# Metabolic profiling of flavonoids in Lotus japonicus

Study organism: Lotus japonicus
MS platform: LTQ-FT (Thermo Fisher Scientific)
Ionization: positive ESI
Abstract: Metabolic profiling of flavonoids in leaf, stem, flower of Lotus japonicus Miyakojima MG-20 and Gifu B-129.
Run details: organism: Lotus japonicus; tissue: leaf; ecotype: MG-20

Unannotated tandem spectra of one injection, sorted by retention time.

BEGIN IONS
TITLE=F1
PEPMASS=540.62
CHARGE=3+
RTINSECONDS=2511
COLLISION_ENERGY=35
491.42 13
497.71 4
509.51 5
510.17 4
525.55 7
679.89 4
736.56 100
737.46 13
END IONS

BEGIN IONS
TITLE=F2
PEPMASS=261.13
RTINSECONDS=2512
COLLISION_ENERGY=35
98.06 100
99.16 9
126.05 4
140.14 7
145.07 4
185.86 10
194.42 5
200.30 3
204.22 12
205.20 5
208.34 4
214.13 5
215.10 9
217.00 11
218.95 28
220.00 15
221.00 18
226.07 7
232.06 10
238.92 4
240.07 16
242.13 36
243.08 5
244.18 10
245.06 5
252.84 10
261.19 92
END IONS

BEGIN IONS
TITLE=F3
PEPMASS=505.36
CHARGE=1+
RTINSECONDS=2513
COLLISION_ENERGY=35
271.29 100
291.28 6
324.23 5
379.56 6
391.90 5
407.47 7
408.67 6
414.11 5
415.86 15
425.06 5
427.47 5
428.13 5
430.66 7
432.51 9
437.86 11
452.57 10
455.37 5
457.97 13
459.08 37
460.07 15
461.30 10
462.11 5
463.00 11
464.04 9
466.05 5
466.82 6
469.10 11
470.29 6
477.30 5
481.22 8
486.15 21
487.24 21
488.05 24
488.90 15
492.32 6
495.92 9
END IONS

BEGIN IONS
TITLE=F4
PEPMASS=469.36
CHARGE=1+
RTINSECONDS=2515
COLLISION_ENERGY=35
235.29 100
236.98 17
297.07 24
311.09 10
365.24 13
366.39 16
373.23 11
380.20 24
381.19 29
381.88 15
398.70 10
405.34 11
408.70 10
411.11 15
413.13 17
421.23 22
422.20 16
423.18 26
424.36 21
426.29 16
427.10 20
427.87 11
428.87 19
433.10 10
434.16 19
438.84 11
442.24 15
446.70 14
449.49 23
450.32 46
451.61 45
452.32 38
453.19 42
458.80 12
459.65 21
460.64 16
END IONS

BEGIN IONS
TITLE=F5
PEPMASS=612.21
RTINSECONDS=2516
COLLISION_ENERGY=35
195.07 14
196.01 5
236.19 3
237.20 4
305.06 14
365.17 6
366.22 12
367.25 4
368.36 6
369.22 10
397.25 41
398.25 100
399.30 12
400.32 4
436.11 8
437.10 10
448.16 39
449.19 99
450.21 15
569.37 11
577.52 3
578.29 28
579.37 8
592.16 4
593.90 19
END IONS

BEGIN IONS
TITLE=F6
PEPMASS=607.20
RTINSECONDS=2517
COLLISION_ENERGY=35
219.04 7
235.09 5
264.96 7
271.26 5
323.40 4
325.13 11
341.21 45
363.28 9
365.39 5
393.41 4
395.26 100
396.26 23
397.27 6
409.13 5
425.55 5
443.45 11
444.66 6
448.10 8
500.26 7
501.37 8
508.08 4
531.46 14
553.33 5
558.96 4
560.87 9
564.27 4
568.46 5
570.29 8
577.28 9
587.18 7
588.37 20
589.13 19
591.25 4
593.47 5
596.52 8
597.32 4
END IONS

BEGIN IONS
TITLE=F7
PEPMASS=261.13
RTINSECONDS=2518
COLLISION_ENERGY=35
98.07 86
99.11 5
100.15 9
118.21 3
120.84 4
122.27 4
126.17 6
126.98 6
140.19 16
144.17 6
145.08 3
151.44 3
162.12 6
163.10 3
186.15 5
201.20 5
203.27 3
204.23 18
206.89 7
213.33 7
215.21 21
216.23 5
217.13 7
219.05 21
220.00 12
220.98 11
230.11 3
231.99 7
232.78 6
239.16 5
240.31 6
242.05 29
243.19 18
244.09 16
245.19 3
261.21 100
END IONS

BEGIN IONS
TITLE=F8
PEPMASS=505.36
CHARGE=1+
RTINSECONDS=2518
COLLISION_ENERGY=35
203.77 9
258.20 9
271.23 100
302.13 12
325.27 8
344.20 7
359.13 13
379.58 6
387.66 12
389.30 17
391.97 7
414.56 7
415.43 11
416.73 10
422.89 7
432.48 13
435.22 11
437.82 17
438.77 8
442.16 8
444.81 8
458.17 10
459.09 67
460.20 33
461.02 14
462.76 13
464.12 13
474.24 13
477.50 8
480.18 13
481.95 9
486.25 19
487.19 31
488.31 25
494.72 10
496.06 18
END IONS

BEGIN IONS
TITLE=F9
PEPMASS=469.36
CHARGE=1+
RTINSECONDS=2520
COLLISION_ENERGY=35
184.09 11
203.26 8
235.20 100
297.16 13
314.69 8
323.22 7
325.93 10
380.27 19
381.30 34
382.41 8
388.99 11
401.03 14
407.42 15
408.16 7
408.96 8
412.94 14
422.08 8
424.25 23
425.14 20
426.23 13
427.31 41
428.88 22
432.66 11
434.17 13
437.84 8
440.64 11
443.76 9
449.04 13
450.26 52
451.24 29
452.28 31
453.38 28
454.27 12
458.64 8
459.42 10
460.23 18
END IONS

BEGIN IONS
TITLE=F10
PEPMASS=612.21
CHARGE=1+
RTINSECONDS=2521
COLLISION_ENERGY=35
195.15 10
196.18 8
236.10 7
237.17 5
305.06 19
365.15 5
366.23 12
368.27 5
369.26 14
397.23 44
398.21 100
399.39 14
417.79 3
435.13 4
436.11 11
437.10 18
448.15 44
449.20 90
450.29 18
569.31 5
578.19 41
579.26 5
592.27 4
593.46 13
594.12 19
END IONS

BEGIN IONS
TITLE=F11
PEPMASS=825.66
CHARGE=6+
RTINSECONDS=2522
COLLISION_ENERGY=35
484.48 40
656.35 24
795.54 30
797.09 93
798.11 30
804.23 30
807.61 50
810.15 55
810.97 47
813.15 42
813.98 62
841.60 31
855.63 33
859.05 65
859.81 39
860.84 32
861.47 86
871.35 36
881.53 38
884.61 27
900.91 36
904.81 100
911.12 22
923.73 43
927.07 27
938.18 43
953.30 29
956.75 78
967.47 65
968.53 36
995.92 64
996.83 49
1051.84 29
1056.07 76
1073.59 38
1085.55 40
END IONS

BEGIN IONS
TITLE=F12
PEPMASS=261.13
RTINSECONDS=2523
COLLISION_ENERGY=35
98.08 69
98.92 5
118.21 3
126.14 3
140.14 7
142.09 5
144.40 7
145.05 5
162.06 4
163.22 4
186.03 5
190.21 2
196.03 2
204.23 18
214.08 3
215.10 7
217.18 7
218.29 5
218.96 17
220.06 11
221.02 9
226.18 2
231.28 8
234.52 4
240.30 5
242.15 18
243.19 20
244.12 5
245.05 3
245.83 2
261.17 100
END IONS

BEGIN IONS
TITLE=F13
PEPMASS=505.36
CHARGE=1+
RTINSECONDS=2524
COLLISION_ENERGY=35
271.19 100
302.21 4
313.13 3
344.16 3
385.34 3
412.62 5
416.26 7
417.33 4
418.38 5
423.11 5
431.92 5
439.98 3
452.88 6
459.18 29
460.37 13
462.85 4
466.27 4
467.56 6
469.24 4
476.22 5
479.42 3
480.38 4
486.19 13
487.27 6
488.21 7
489.22 6
491.69 4
495.12 11
497.90 3
END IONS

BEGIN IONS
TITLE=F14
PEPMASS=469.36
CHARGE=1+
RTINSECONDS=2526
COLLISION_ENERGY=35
235.16 100
237.25 8
297.03 19
300.93 8
307.20 12
365.63 7
381.33 46
382.35 8
388.38 10
389.16 9
395.29 9
396.29 11
397.10 10
404.16 10
407.27 14
422.08 21
423.34 26
425.00 29
426.08 16
427.15 30
427.93 10
428.61 18
429.43 12
433.25 9
434.29 9
438.24 10
446.54 17
447.46 11
448.61 13
450.23 63
451.18 27
452.02 32
453.31 20
459.04 8
460.13 8
460.76 14
END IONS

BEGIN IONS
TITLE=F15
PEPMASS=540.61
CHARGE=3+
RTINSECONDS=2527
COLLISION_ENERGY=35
482.14 4
491.45 26
497.73 6
509.64 16
510.45 5
525.83 13
679.78 3
680.44 4
736.30 94
736.99 100
737.92 5
END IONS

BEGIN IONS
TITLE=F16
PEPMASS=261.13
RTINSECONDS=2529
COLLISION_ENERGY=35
83.67 3
97.99 84
105.91 4
116.05 7
122.21 4
124.04 3
126.18 5
140.13 8
142.27 4
154.95 3
185.03 4
185.96 8
186.98 5
197.05 5
201.14 3
203.70 12
204.40 7
206.80 10
215.03 14
215.90 7
217.47 9
218.85 24
220.13 14
220.96 10
231.92 3
240.23 7
242.22 39
243.24 18
244.04 22
245.17 8
252.41 8
261.15 100
END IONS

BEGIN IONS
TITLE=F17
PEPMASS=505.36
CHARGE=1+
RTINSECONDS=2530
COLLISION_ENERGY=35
240.23 3
271.31 100
314.01 5
384.94 4
411.47 4
415.95 9
423.43 5
437.99 4
440.97 5
448.30 3
451.24 3
452.87 6
457.58 5
459.00 27
459.99 13
461.01 4
463.05 9
466.48 5
468.13 5
469.24 4
474.65 6
481.40 3
484.09 3
486.00 14
487.07 12
488.18 10
489.90 4
495.25 6
END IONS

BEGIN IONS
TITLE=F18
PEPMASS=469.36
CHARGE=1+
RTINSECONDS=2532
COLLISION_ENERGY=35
221.07 9
235.21 100
237.11 10
291.07 8
297.23 13
314.51 11
355.30 12
367.68 8
368.92 8
372.67 10
377.26 7
380.73 12
381.80 18
383.06 8
387.20 40
388.11 7
399.67 7
407.42 7
413.05 7
417.40 7
421.98 7
422.99 17
424.05 12
424.99 34
426.98 45
429.09 12
430.56 13
431.58 8
445.64 7
447.91 10
449.91 39
451.15 43
452.23 19
453.33 43
456.14 12
458.44 16
END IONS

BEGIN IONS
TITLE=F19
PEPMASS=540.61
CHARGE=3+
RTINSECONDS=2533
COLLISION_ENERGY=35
491.47 21
497.70 6
498.34 4
509.52 12
510.15 7
525.76 15
582.65 5
679.81 4
680.52 5
736.37 100
737.04 91
END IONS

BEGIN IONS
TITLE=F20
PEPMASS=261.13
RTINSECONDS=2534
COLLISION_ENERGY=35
98.08 82
99.10 8
122.21 3
125.98 3
140.11 11
144.14 3
162.20 3
179.20 7
185.39 3
203.11 3
204.41 14
214.03 9
215.04 9
216.09 6
218.31 4
219.02 16
220.09 5
220.92 12
224.66 4
225.45 4
236.67 3
239.03 4
240.11 5
241.14 4
242.09 31
243.14 22
244.06 13
261.28 100
END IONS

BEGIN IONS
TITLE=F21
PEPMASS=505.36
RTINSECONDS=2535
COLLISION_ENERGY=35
240.17 5
271.23 100
342.64 5
417.72 3
423.14 4
425.03 4
437.90 3
452.21 3
459.19 19
460.35 6
461.44 4
462.52 4
464.81 5
467.38 6
481.98 5
487.20 10
488.23 5
END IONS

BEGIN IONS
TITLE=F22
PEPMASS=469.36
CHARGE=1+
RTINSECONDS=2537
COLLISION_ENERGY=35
221.11 14
235.25 100
237.21 19
275.25 14
293.33 22
300.71 20
305.22 14
307.10 17
311.46 15
315.07 16
344.18 14
378.03 18
380.08 25
381.17 52
382.09 42
387.12 93
404.33 15
407.23 36
408.32 16
413.17 15
423.06 29
425.22 54
426.24 14
427.26 70
428.22 16
433.13 22
444.22 20
450.12 65
451.22 47
452.29 45
453.04 40
453.90 24
454.66 14
458.22 27
458.98 35
460.00 24
END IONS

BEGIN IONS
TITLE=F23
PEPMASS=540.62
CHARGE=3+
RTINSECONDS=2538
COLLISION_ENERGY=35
491.40 13
497.73 3
509.74 11
525.51 4
680.00 6
736.54 100
737.46 14
END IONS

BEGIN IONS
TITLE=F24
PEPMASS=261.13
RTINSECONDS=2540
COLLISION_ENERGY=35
98.03 86
99.01 6
122.10 7
126.19 8
140.16 6
161.99 3
164.10 3
182.13 3
185.88 6
187.05 3
203.50 3
204.38 15
214.12 9
215.08 11
216.55 7
218.91 32
220.01 9
220.91 8
226.26 3
232.27 6
237.08 3
238.84 6
240.38 4
241.59 6
242.27 36
243.29 6
244.25 15
245.15 3
249.19 5
261.20 100
END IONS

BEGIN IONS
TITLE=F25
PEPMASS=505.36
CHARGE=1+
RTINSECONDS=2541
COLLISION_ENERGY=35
239.23 4
271.26 100
311.07 10
325.20 5
328.67 6
342.90 8
417.99 5
424.79 6
433.39 5
437.97 8
445.16 6
451.20 4
457.89 5
459.09 40
460.22 17
461.14 7
462.70 10
463.61 11
464.95 6
466.78 6
468.91 9
474.67 7
477.43 8
479.04 7
482.00 7
482.87 8
484.21 5
485.57 8
486.37 26
487.14 21
487.90 21
488.83 8
491.47 5
492.43 5
495.07 9
496.47 6
END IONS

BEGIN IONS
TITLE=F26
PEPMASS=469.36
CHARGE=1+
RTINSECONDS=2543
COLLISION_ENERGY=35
235.20 85
297.20 26
306.24 23
309.23 23
365.36 19
377.96 33
380.20 71
381.07 79
381.75 80
387.34 81
393.54 20
394.65 17
395.32 23
397.23 23
407.65 50
408.54 19
409.50 20
417.27 18
421.91 22
423.05 65
425.11 100
426.40 34
427.18 71
428.93 74
430.29 28
443.90 36
446.82 40
449.85 41
450.69 28
451.63 74
453.12 80
454.13 19
457.55 22
458.87 24
459.94 20
460.76 33
END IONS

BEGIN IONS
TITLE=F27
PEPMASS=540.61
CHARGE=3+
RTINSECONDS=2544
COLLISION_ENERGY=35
482.09 3
491.36 22
497.88 9
509.75 14
525.77 11
582.69 5
626.40 3
680.13 9
736.29 100
736.95 98
END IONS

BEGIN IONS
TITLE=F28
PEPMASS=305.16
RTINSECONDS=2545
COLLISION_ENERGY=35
126.16 3
144.91 9
161.00 4
187.27 4
216.60 8
225.28 5
248.92 4
250.77 4
258.06 5
259.00 8
260.30 7
262.85 14
263.90 4
264.69 6
269.28 5
276.06 5
284.79 4
286.20 7
287.27 47
288.20 16
288.96 100
305.04 5
END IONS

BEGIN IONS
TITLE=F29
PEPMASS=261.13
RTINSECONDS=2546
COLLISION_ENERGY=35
97.08 4
97.99 80
99.05 3
114.14 3
126.02 8
140.29 7
144.13 4
179.24 2
186.06 4
186.98 4
188.42 3
204.24 12
213.87 4
215.14 5
216.14 3
217.24 3
218.82 22
220.01 8
220.92 9
232.10 4
238.68 3
242.08 29
243.19 24
244.19 9
261.09 100
END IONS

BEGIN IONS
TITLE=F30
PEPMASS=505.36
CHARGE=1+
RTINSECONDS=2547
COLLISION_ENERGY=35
271.14 100
312.94 6
417.50 4
439.25 3
458.10 5
459.16 20
460.17 7
461.26 6
463.02 4
463.96 4
469.10 9
483.82 4
486.10 9
487.11 15
488.17 5
END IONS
